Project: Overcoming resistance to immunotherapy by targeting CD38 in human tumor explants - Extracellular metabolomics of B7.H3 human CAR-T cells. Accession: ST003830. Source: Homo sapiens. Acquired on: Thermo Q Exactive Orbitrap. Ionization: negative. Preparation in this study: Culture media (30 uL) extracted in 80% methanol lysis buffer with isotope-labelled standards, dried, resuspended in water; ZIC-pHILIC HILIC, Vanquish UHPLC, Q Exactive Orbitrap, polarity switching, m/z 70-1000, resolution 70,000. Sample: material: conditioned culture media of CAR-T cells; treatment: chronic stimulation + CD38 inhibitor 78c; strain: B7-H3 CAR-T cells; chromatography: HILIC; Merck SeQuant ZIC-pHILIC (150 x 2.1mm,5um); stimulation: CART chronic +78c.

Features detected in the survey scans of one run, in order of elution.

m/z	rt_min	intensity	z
168.048	9.08	6.5e5	-
107.035	9.08	4.7e5	-
158.061	9.08	4.0e5	-
112.051	9.10	2.5e6	-
181.071	9.10	2.3e6	-
540.141	9.10	1.5e6	-
176.071	9.10	1.1e6	-
493.100	9.10	1.1e6	-
298.114	9.10	7.4e5	-
155.035	9.10	6.7e5	-
268.067	9.10	5.2e5	-
307.047	9.10	5.0e5	-
135.056	9.10	4.5e5	-
262.056	9.10	3.9e5	-
88.274	9.10	3.5e5	-
111.008	9.12	1.3e6	-
217.039	9.12	1.0e6	-
299.098	9.12	9.9e5	-
132.038	9.12	9.2e5	-
425.063	9.12	8.9e5	-
163.050	9.12	7.6e5	-
166.051	9.12	6.2e5	-
123.008	9.12	6.0e5	-
313.033	9.12	5.7e5	-
141.004	9.12	5.3e5	-
320.007	9.12	5.0e5	-
351.092	9.12	4.4e5	-
185.045	9.12	4.2e5	-
116.972	9.12	4.1e5	-
81.034	9.12	4.1e5	-
171.041	9.12	3.9e5	-
167.035	9.12	3.8e5	-
88.012	9.12	3.5e5	-
311.037	9.14	2.9e6	-
331.048	9.14	2.9e6	1
323.062	9.14	2.8e6	-
73.029	9.14	2.4e6	-
293.010	9.14	1.7e6	-
264.072	9.14	1.6e6	-
249.025	9.14	1.5e6	-
115.040	9.14	1.3e6	-
112.040	9.14	1.2e6	-
151.984	9.14	1.1e6	-
293.051	9.14	1.1e6	-
225.061	9.14	1.1e6	-
317.024	9.14	1.0e6	-
135.045	9.14	9.9e5	-
341.109	9.14	8.9e5	-
215.055	9.14	7.2e5	-
330.051	9.14	6.9e5	-
221.012	9.14	6.7e5	-
204.056	9.14	4.2e5	-
139.040	9.14	4.2e5	-
154.051	9.14	3.7e5	-
276.072	9.14	2.8e5	-
91.040	9.16	1.4e6	-
148.991	9.16	1.2e6	-
72.993	9.16	1.1e6	-
177.040	9.16	9.0e5	-
194.045	9.16	8.9e5	-
153.017	9.16	7.4e5	-
255.072	9.16	6.7e5	-
239.022	9.16	6.2e5	-
267.072	9.16	5.2e5	-
176.038	9.16	4.9e5	-
239.077	9.16	4.8e5	-
187.042	9.16	4.5e5	-
103.040	9.16	4.4e5	-
282.065	9.16	4.4e5	-
416.178	9.16	3.7e5	-
114.031	9.16	3.0e5	-
117.055	9.16	2.9e5	-
283.029	9.18	2.9e6	-
205.052	9.18	1.4e6	-
283.264	9.18	6.7e5	-
471.078	9.18	6.5e5	-
385.116	9.18	5.3e5	-
234.062	9.18	4.6e5	-
215.117	9.18	3.7e5	-
193.035	9.18	3.6e5	-
377.072	9.18	3.5e5	-
281.087	9.18	3.2e5	-
245.030	9.20	2.1e6	-
235.046	9.20	2.0e6	-
97.029	9.20	1.9e6	-
367.069	9.20	1.6e6	-
265.056	9.20	1.6e6	-
335.062	9.20	1.4e6	-
546.171	9.20	1.4e6	-
141.019	9.20	1.4e6	-
110.024	9.20	9.1e5	-
381.085	9.20	6.2e5	-
127.040	9.20	6.1e5	-
145.050	9.20	5.4e5	-
86.033	9.20	5.0e5	-
206.067	9.20	4.6e5	-
411.095	9.20	3.6e5	-
164.028	9.20	3.5e5	-
96.017	9.20	3.0e5	-
155.994	9.21	1.2e6	-
